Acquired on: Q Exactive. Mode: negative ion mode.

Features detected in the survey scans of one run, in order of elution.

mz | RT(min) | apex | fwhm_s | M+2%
273.884 | 0.14 | 7.0e4 | 17 | -
117.020 | 0.39 | 4.8e5 | 31 | -
89.025 | 0.52 | 4.7e5 | 20 | -
166.055 | 0.73 | 5.4e5 | 26 | -
117.020 | 0.83 | 4.5e5 | 9 | -
166.055 | 1.07 | 5.1e5 | 25 | -
117.020 | 1.07 | 4.7e5 | 12 | -
121.030 | 1.15 | 1.8e5 | 12 | -
121.030 | 1.25 | 1.9e5 | 6 | -
166.055 | 1.27 | 5.4e5 | 76 | -
907.540 | 1.40 | 4.6e4 | 9 | -
834.535 | 1.43 | 2.7e5 | 11 | -
819.525 | 1.43 | 1.9e5 | 11 | -
865.511 | 1.43 | 1.4e5 | 11 | -
773.541 | 1.43 | 1.3e5 | 11 | -
867.525 | 1.43 | 7.9e4 | 9 | -
913.587 | 1.43 | 7.2e4 | 14 | -
745.508 | 1.43 | 6.4e4 | 8 | -
797.538 | 1.43 | 4.6e4 | 9 | -
784.521 | 1.43 | 4.4e4 | 11 | -
393.770 | 1.45 | 7.3e4 | 11 | -
463.266 | 1.45 | 6.5e4 | 9 | -
465.305 | 1.45 | 4.7e4 | 9 | -
883.542 | 1.45 | 5.5e5 | 12 | -
747.523 | 1.45 | 3.9e5 | 9 | -
760.521 | 1.45 | 3.3e5 | 14 | 18
786.537 | 1.45 | 3.2e5 | 14 | -
748.534 | 1.45 | 3.1e5 | 21 | -
484.306 | 1.45 | 2.7e5 | 12 | 4
836.553 | 1.45 | 2.6e5 | 11 | -
861.559 | 1.45 | 2.4e5 | 15 | -
810.536 | 1.45 | 2.3e5 | 11 | -
812.551 | 1.45 | 1.8e5 | 14 | -
775.557 | 1.45 | 1.5e5 | 11 | 28
863.573 | 1.45 | 1.5e5 | 45 | 14
838.569 | 1.45 | 1.4e5 | 11 | -
857.527 | 1.45 | 1.1e5 | 15 | -
911.572 | 1.45 | 1.1e5 | 9 | -
534.303 | 1.45 | 9.3e4 | 9 | -
98.398 | 1.45 | 8.6e4 | 9 | -
746.517 | 1.45 | 8.3e4 | 21 | -
859.542 | 1.45 | 7.0e4 | 11 | -
909.557 | 1.45 | 6.9e4 | 9 | -
814.566 | 1.45 | 6.6e4 | 11 | -
758.506 | 1.45 | 6.4e4 | 11 | -
833.524 | 1.45 | 6.0e4 | 14 | -
750.552 | 1.48 | 4.1e5 | 60 | -
764.530 | 1.48 | 3.7e5 | 29 | -
722.518 | 1.48 | 3.5e5 | 42 | 20
742.544 | 1.48 | 2.5e5 | 60 | -
945.364 | 1.48 | 1.7e5 | 12 | 18
774.549 | 1.48 | 1.0e5 | 24 | -
714.513 | 1.48 | 8.1e4 | 42 | -
740.529 | 1.48 | 8.1e4 | 32 | -
312.291 | 1.50 | 2.0e5 | 11 | -
626.275 | 1.50 | 1.8e5 | 11 | 9
434.310 | 1.50 | 9.8e4 | 10 | -
284.260 | 1.50 | 8.8e4 | 11 | -
282.281 | 1.50 | 8.4e4 | 12 | -
536.505 | 1.50 | 7.9e4 | 21 | -
339.201 | 1.50 | 6.6e4 | 19 | -
328.287 | 1.50 | 5.5e4 | 6 | -
456.275 | 1.50 | 4.9e4 | 11 | -
325.185 | 1.50 | 1.7e5 | 21 | -
828.581 | 1.50 | 1.5e5 | 48 | -
738.513 | 1.50 | 9.9e4 | 35 | -
253.218 | 1.50 | 7.2e4 | 28 | -
832.612 | 1.50 | 6.0e4 | 60 | -
918.592 | 1.50 | 4.2e4 | 27 | -
697.297 | 1.50 | 4.2e4 | 9 | -
870.594 | 1.53 | 5.9e5 | 39 | -
868.579 | 1.53 | 5.7e5 | 33 | -
842.564 | 1.53 | 4.4e5 | 38 | -
892.578 | 1.53 | 1.9e5 | 29 | -
284.268 | 1.53 | 1.7e5 | 21 | -
856.616 | 1.53 | 1.2e5 | 50 | 29
896.609 | 1.53 | 1.2e5 | 33 | -
806.562 | 1.53 | 1.0e5 | 38 | -
890.560 | 1.53 | 9.2e4 | 27 | -
874.624 | 1.53 | 8.6e4 | 59 | -
916.575 | 1.53 | 6.4e4 | 20 | -
94.069 | 1.53 | 5.7e4 | 21 | -
826.566 | 1.53 | 5.5e4 | 38 | -
88.063 | 1.53 | 5.2e4 | 5 | -
914.557 | 1.53 | 4.8e4 | 20 | -
313.079 | 1.53 | 4.1e4 | 23 | -
311.169 | 1.55 | 1.4e5 | 21 | -
698.563 | 1.55 | 1.2e5 | 40 | -
298.944 | 1.55 | 7.7e4 | 14 | -
269.249 | 1.55 | 6.7e4 | 25 | -
282.253 | 1.55 | 5.3e4 | 33 | -
297.154 | 1.55 | 5.0e4 | 30 | -
844.579 | 1.55 | 3.8e5 | 35 | -
778.567 | 1.55 | 1.8e5 | 45 | 17
894.594 | 1.55 | 1.6e5 | 30 | -
866.563 | 1.55 | 1.6e5 | 29 | -
854.600 | 1.55 | 1.1e5 | 36 | -
816.546 | 1.55 | 9.2e4 | 32 | -
840.548 | 1.55 | 8.7e4 | 23 | -
807.601 | 1.55 | 8.6e4 | 62 | -
699.502 | 1.55 | 8.4e4 | 35 | -
91.178 | 1.55 | 8.3e4 | 45 | -
830.596 | 1.55 | 7.1e4 | 44 | -
673.487 | 1.55 | 6.5e4 | 38 | -
898.624 | 1.55 | 5.4e4 | 47 | -
805.585 | 1.55 | 5.0e4 | 41 | -
281.249 | 1.58 | 2.7e5 | 38 | -
369.981 | 1.58 | 2.0e5 | 9 | -
447.135 | 1.58 | 1.4e5 | 38 | -
388.157 | 1.58 | 8.8e4 | 36 | -
265.149 | 1.58 | 8.3e4 | 20 | -
832.577 | 1.58 | 8.3e4 | 39 | -
671.469 | 1.58 | 6.6e4 | 21 | -
223.029 | 1.58 | 5.7e4 | 29 | -
699.567 | 1.58 | 5.3e4 | 30 | -
793.549 | 1.60 | 5.2e5 | 39 | -
806.598 | 1.60 | 1.7e5 | 56 | -
804.582 | 1.60 | 9.5e4 | 56 | -
834.591 | 1.60 | 5.5e4 | 56 | -
700.505 | 1.60 | 5.1e4 | 45 | -
239.060 | 1.63 | 8.8e4 | 35 | -
241.218 | 1.63 | 7.6e4 | 33 | -
763.568 | 1.66 | 5.2e5 | 51 | -
269.140 | 1.66 | 2.0e5 | 34 | -
790.531 | 1.66 | 1.4e5 | 27 | -
861.620 | 1.66 | 7.3e4 | 41 | -
294.180 | 1.66 | 5.5e4 | 52 | -
193.091 | 1.66 | 5.0e4 | 35 | -
88.063 | 1.66 | 5.0e4 | 11 | -
761.554 | 1.68 | 8.1e4 | 26 | -
528.274 | 1.72 | 1.5e5 | 33 | -
764.571 | 1.73 | 2.3e5 | 53 | -
860.617 | 1.76 | 1.2e5 | 56 | -
616.475 | 1.76 | 7.2e4 | 32 | -
717.532 | 1.76 | 4.7e4 | 60 | -
584.359 | 1.77 | 1.4e5 | 35 | -
582.343 | 1.77 | 5.5e4 | 35 | -
807.565 | 1.83 | 4.8e4 | 50 | -
556.328 | 1.85 | 8.9e4 | 35 | -
81.046 | 1.86 | 1.8e5 | 280 | -
716.529 | 1.86 | 1.2e5 | 65 | -
480.311 | 1.86 | 5.1e4 | 31 | -
700.534 | 1.86 | 5.1e4 | 63 | -
728.564 | 1.86 | 4.9e4 | 47 | -
769.565 | 1.88 | 5.2e4 | 60 | -
123.902 | 1.88 | 4.8e4 | 63 | -
790.556 | 1.91 | 5.5e4 | 42 | -
744.559 | 1.93 | 2.2e5 | 89 | -
752.565 | 1.93 | 9.7e4 | 63 | -
482.255 | 1.93 | 4.1e4 | 32 | -
205.160 | 1.96 | 1.5e5 | 54 | -
185.155 | 2.03 | 7.4e4 | 57 | -
171.139 | 2.06 | 4.1e5 | 50 | -
194.045 | 2.06 | 6.9e4 | 36 | -
498.290 | 2.08 | 5.6e4 | 34 | -
158.127 | 2.08 | 1.0e5 | 44 | -
745.563 | 2.08 | 1.0e5 | 63 | -
177.093 | 2.08 | 5.3e4 | 48 | -
193.053 | 2.11 | 1.6e5 | 35 | -
335.088 | 2.11 | 6.5e4 | 25 | -
289.102 | 2.13 | 3.1e5 | 35 | -
465.107 | 2.13 | 2.5e5 | 26 | 6
834.628 | 2.13 | 5.3e4 | 62 | -
185.119 | 2.13 | 4.2e4 | 53 | -
169.088 | 2.16 | 4.1e4 | 54 | -
165.041 | 2.18 | 1.6e5 | 71 | -
464.110 | 2.18 | 7.0e4 | 25 | -
448.308 | 2.18 | 6.9e4 | 15 | -
290.106 | 2.18 | 5.8e4 | 32 | -
228.161 | 2.20 | 6.4e4 | 21 | -
334.096 | 2.21 | 2.4e5 | 35 | -
482.106 | 2.21 | 1.0e5 | 20 | -
144.111 | 2.21 | 5.6e4 | 42 | -
437.112 | 2.21 | 4.5e4 | 21 | -
130.096 | 2.26 | 6.0e4 | 23 | -
420.084 | 2.30 | 3.0e5 | 21 | -
453.108 | 2.30 | 2.5e5 | 27 | -
404.089 | 2.30 | 2.4e5 | 24 | -
480.105 | 2.30 | 1.7e5 | 23 | -
452.110 | 2.30 | 6.6e4 | 21 | -
276.012 | 2.31 | 1.1e5 | 18 | -
277.010 | 2.33 | 4.3e4 | 18 | -
254.698 | 2.35 | 5.2e4 | 22 | -
116.080 | 2.36 | 6.2e4 | 36 | -
183.103 | 2.36 | 5.4e4 | 41 | -
130.059 | 2.36 | 4.5e4 | 23 | -
183.030 | 2.41 | 5.8e4 | 26 | -
163.077 | 2.41 | 5.7e4 | 27 | -
129.056 | 2.44 | 5.5e5 | 24 | -
103.004 | 2.44 | 4.6e4 | 14 | -
587.092 | 2.48 | 3.0e5 | 38 | -
586.096 | 2.48 | 1.6e5 | 30 | -
346.040 | 2.49 | 9.3e4 | 21 | -
317.052 | 2.49 | 6.6e4 | 18 | -
159.030 | 2.49 | 4.5e4 | 42 | -
155.072 | 2.49 | 4.2e4 | 82 | -
127.077 | 2.49 | 4.1e4 | 51 | -
241.145 | 2.49 | 4.1e4 | 19 | -
911.198 | 2.51 | 8.9e4 | 23 | -
149.001 | 2.54 | 5.4e4 | 33 | -
910.201 | 2.54 | 4.8e4 | 27 | -
172.098 | 2.54 | 4.3e4 | 27 | -
505.099 | 2.56 | 1.1e5 | 37 | -
192.067 | 2.56 | 2.5e5 | 29 | -
989.231 | 2.56 | 2.4e5 | 26 | -
258.922 | 2.56 | 1.1e5 | 23 | -
927.192 | 2.56 | 9.5e4 | 33 | -
433.081 | 2.56 | 8.7e4 | 33 | -
198.955 | 2.56 | 8.0e4 | 63 | -
172.958 | 2.56 | 7.3e4 | 71 | -
482.833 | 2.56 | 5.6e4 | 8 | -
79.957 | 2.56 | 5.2e4 | 8 | -
172.992 | 2.59 | 5.2e4 | 23 | -
541.051 | 2.61 | 9.9e4 | 26 | -
988.234 | 2.61 | 1.0e5 | 21 | -
473.073 | 2.61 | 8.8e4 | 50 | -
137.025 | 2.61 | 8.1e4 | 48 | -
508.117 | 2.61 | 6.1e4 | 33 | -
577.124 | 2.63 | 1.9e5 | 29 | -
483.081 | 2.64 | 1.3e5 | 41 | -
483.088 | 2.64 | 1.2e5 | 33 | -
509.113 | 2.64 | 1.0e5 | 39 | -
259.017 | 2.64 | 8.4e4 | 27 | -
588.095 | 2.64 | 7.4e4 | 29 | -
103.004 | 2.64 | 5.1e4 | 9 | -
555.067 | 2.64 | 4.7e4 | 26 | -
131.072 | 2.64 | 4.4e4 | 41 | -
536.096 | 2.66 | 2.3e5 | 26 | -
483.146 | 2.66 | 9.3e4 | 41 | -
248.021 | 2.66 | 1.1e5 | 29 | -
266.067 | 2.66 | 9.0e4 | 24 | -
578.128 | 2.66 | 6.8e4 | 29 | -
151.040 | 2.66 | 4.3e4 | 65 | -
153.031 | 2.66 | 4.1e4 | 33 | -
79.957 | 2.69 | 4.4e4 | 9 | -
483.398 | 2.71 | 5.1e4 | 41 | -
272.042 | 2.71 | 2.7e5 | 25 | -
449.076 | 2.71 | 1.9e5 | 32 | -
957.206 | 2.71 | 1.3e5 | 29 | -
125.036 | 2.71 | 1.1e5 | 38 | -
883.541 | 2.71 | 4.5e4 | 18 | -
956.209 | 2.74 | 7.3e4 | 24 | -
308.026 | 2.74 | 6.2e4 | 8 | -
169.062 | 2.74 | 5.7e4 | 33 | -
888.575 | 2.74 | 4.8e4 | 17 | -
448.079 | 2.74 | 4.6e4 | 22 | -
786.536 | 2.74 | 4.5e4 | 20 | -
466.089 | 2.76 | 2.0e5 | 27 | -
121.030 | 2.76 | 5.3e5 | 9 | -
75.009 | 2.76 | 1.5e5 | 5 | -
232.047 | 2.76 | 4.7e4 | 24 | -
261.032 | 2.76 | 4.3e4 | 15 | -
115.077 | 2.79 | 5.6e5 | 15 | -
521.065 | 2.79 | 6.0e4 | 27 | -
311.169 | 2.79 | 4.1e4 | 15 | -
394.105 | 2.81 | 8.4e4 | 35 | -
190.055 | 2.81 | 3.5e5 | 24 | -
157.015 | 2.81 | 7.2e4 | 36 | -
112.004 | 2.81 | 5.5e4 | 33 | -
84.017 | 2.81 | 4.9e4 | 33 | -
101.061 | 2.84 | 2.9e5 | 39 | -
145.034 | 2.84 | 1.6e5 | 30 | -
186.041 | 2.84 | 1.0e5 | 59 | -
102.020 | 2.84 | 7.9e4 | 39 | -
393.086 | 2.84 | 7.7e4 | 30 | -
220.179 | 2.84 | 6.5e4 | 8 | -
231.032 | 2.84 | 6.2e4 | 18 | -
260.536 | 2.84 | 5.2e4 | 5 | -
85.013 | 2.84 | 5.0e4 | 14 | -
419.065 | 2.86 | 4.6e5 | 33 | -
395.101 | 2.86 | 3.4e5 | 20 | 5
929.208 | 2.86 | 3.1e5 | 24 | 13
390.074 | 2.86 | 2.4e5 | 32 | -
418.081 | 2.86 | 2.0e5 | 13 | -
897.183 | 2.86 | 1.7e5 | 23 | -
928.212 | 2.86 | 1.4e5 | 23 | -
527.069 | 2.86 | 6.8e4 | 20 | -
155.047 | 2.86 | 6.2e4 | 27 | -
241.120 | 2.86 | 6.0e4 | 21 | -
417.085 | 2.86 | 5.9e4 | 11 | -
158.083 | 2.86 | 4.6e4 | 26 | -
418.069 | 2.88 | 1.1e5 | 39 | -
896.186 | 2.89 | 8.5e4 | 21 | -
103.004 | 2.89 | 7.6e4 | 8 | -
439.091 | 2.91 | 1.2e5 | 35 | -
425.101 | 2.91 | 2.3e5 | 24 | -
367.089 | 2.91 | 1.4e5 | 23 | -
445.078 | 2.91 | 9.2e4 | 20 | -
266.021 | 2.91 | 9.1e4 | 59 | -
172.026 | 2.91 | 4.6e4 | 29 | -
868.192 | 2.94 | 1.2e5 | 18 | -
870.191 | 2.94 | 9.5e4 | 23 | -
304.999 | 2.94 | 7.0e4 | 16 | -
172.992 | 2.94 | 4.6e4 | 11 | -
303.498 | 2.96 | 3.9e5 | 18 | -
366.352 | 2.96 | 5.6e4 | 8 | -
367.018 | 2.96 | 5.0e4 | 6 | -
507.078 | 2.96 | 4.1e4 | 24 | -
105.019 | 2.96 | 3.7e5 | 173 | -
309.010 | 2.96 | 1.0e5 | 24 | -
162.049 | 2.96 | 7.8e4 | 20 | -
337.907 | 2.96 | 7.5e4 | 40 | -
914.195 | 2.96 | 5.6e4 | 20 | -
184.026 | 2.96 | 5.2e4 | 32 | -
349.465 | 2.96 | 4.6e4 | 12 | -
105.936 | 2.99 | 4.4e5 | 27 | -
223.861 | 2.99 | 7.0e4 | 20 | -
186.114 | 2.99 | 4.1e4 | 17 | -
353.050 | 3.01 | 1.9e5 | 22 | 5
294.800 | 3.01 | 6.8e4 | 15 | -
117.019 | 3.01 | 5.8e5 | 117 | -
205.868 | 3.01 | 4.1e5 | 21 | -
304.497 | 3.01 | 2.2e5 | 17 | -
285.800 | 3.01 | 1.4e5 | 17 | -
198.865 | 3.01 | 1.3e5 | 23 | -
80.965 | 3.01 | 1.3e5 | 290 | -
143.035 | 3.01 | 1.3e5 | 41 | -
283.802 | 3.01 | 1.0e5 | 17 | -
294.766 | 3.01 | 9.8e4 | 17 | -
196.062 | 3.01 | 9.6e4 | 24 | -
207.831 | 3.01 | 7.6e4 | 24 | -
298.998 | 3.01 | 4.8e4 | 18 | -
393.430 | 3.01 | 4.8e4 | 11 | -
299.997 | 3.01 | 4.1e4 | 9 | -
347.964 | 3.03 | 1.0e5 | 12 | -
348.963 | 3.03 | 1.0e5 | 18 | -
303.766 | 3.03 | 1.0e5 | 15 | -
296.764 | 3.03 | 6.7e4 | 15 | -
478.102 | 3.03 | 5.9e4 | 90 | -
214.833 | 3.04 | 5.8e5 | 23 | -
212.835 | 3.04 | 5.6e5 | 21 | -
203.869 | 3.04 | 4.8e5 | 20 | -
221.801 | 3.04 | 3.9e5 | 5 | -
125.900 | 3.04 | 3.9e5 | 26 | -
219.864 | 3.04 | 3.7e5 | 20 | -
221.863 | 3.04 | 3.3e5 | 18 | -
869.188 | 3.04 | 2.6e5 | 23 | -
131.035 | 3.04 | 2.5e5 | 30 | -
216.831 | 3.04 | 2.4e5 | 23 | -
107.934 | 3.04 | 1.8e5 | 33 | -
205.833 | 3.04 | 1.8e5 | 24 | -
379.053 | 3.04 | 1.7e5 | 12 | -
203.835 | 3.04 | 1.7e5 | 26 | -
127.898 | 3.04 | 1.6e5 | 18 | -
146.926 | 3.04 | 1.4e5 | 29 | -
304.000 | 3.04 | 1.3e5 | 18 | -
915.193 | 3.04 | 1.3e5 | 20 | -
134.865 | 3.04 | 9.7e4 | 6 | -
301.768 | 3.04 | 8.3e4 | 6 | -
235.859 | 3.04 | 6.8e4 | 15 | -
305.764 | 3.04 | 6.8e4 | 15 | -
292.768 | 3.04 | 6.7e4 | 15 | -
287.798 | 3.04 | 6.3e4 | 17 | -
292.802 | 3.04 | 5.9e4 | 15 | -
314.730 | 3.04 | 4.9e4 | 14 | -
257.031 | 3.04 | 4.7e4 | 18 | -
237.857 | 3.04 | 4.4e4 | 9 | -
176.039 | 3.06 | 7.4e4 | 23 | -
975.215 | 3.06 | 5.3e4 | 23 | -
227.794 | 3.09 | 7.0e4 | 22 | -
312.732 | 3.09 | 6.4e4 | 12 | -
187.025 | 3.11 | 4.7e5 | 31 | -
207.866 | 3.11 | 8.7e4 | 20 | -
565.124 | 3.13 | 2.7e5 | 24 | -
244.047 | 3.13 | 2.5e5 | 19 | -
238.073 | 3.13 | 2.4e5 | 20 | -
641.159 | 3.13 | 8.1e4 | 9 | -
564.128 | 3.14 | 7.0e4 | 21 | -
174.013 | 3.14 | 6.0e4 | 31 | -
159.030 | 3.14 | 5.7e4 | 43 | -
235.046 | 3.14 | 5.6e4 | 18 | -
185.057 | 3.14 | 5.3e4 | 37 | -
148.925 | 3.14 | 5.0e4 | 23 | -
283.058 | 3.14 | 4.3e4 | 21 | -
124.041 | 3.14 | 4.1e4 | 13 | -
436.063 | 3.16 | 4.5e4 | 26 | -
223.799 | 3.16 | 5.5e5 | 7 | -
378.074 | 3.16 | 4.6e5 | 25 | -
225.796 | 3.16 | 3.0e5 | 7 | -
307.085 | 3.16 | 2.6e5 | 10 | -
174.041 | 3.16 | 2.2e5 | 36 | -
253.020 | 3.16 | 1.0e5 | 12 | -
434.076 | 3.16 | 8.6e4 | 10 | -
405.049 | 3.16 | 8.5e4 | 11 | -
306.089 | 3.16 | 7.5e4 | 6 | -
566.127 | 3.16 | 7.2e4 | 21 | -
186.017 | 3.16 | 4.5e4 | 14 | -
387.039 | 3.16 | 4.4e4 | 17 | -
362.091 | 3.16 | 4.4e4 | 9 | -
146.025 | 3.16 | 4.1e4 | 16 | -
119.035 | 3.19 | 1.4e5 | 21 | -
218.031 | 3.19 | 5.1e4 | 25 | -
365.037 | 3.21 | 1.1e5 | 49 | -
145.008 | 3.21 | 5.0e4 | 10 | -
716.528 | 3.21 | 4.5e4 | 22 | -
390.086 | 3.24 | 7.2e4 | 15 | -
154.015 | 3.24 | 6.4e4 | 48 | -
435.060 | 3.26 | 3.6e5 | 33 | -
406.069 | 3.26 | 3.4e5 | 19 | -
404.089 | 3.26 | 4.9e4 | 15 | -
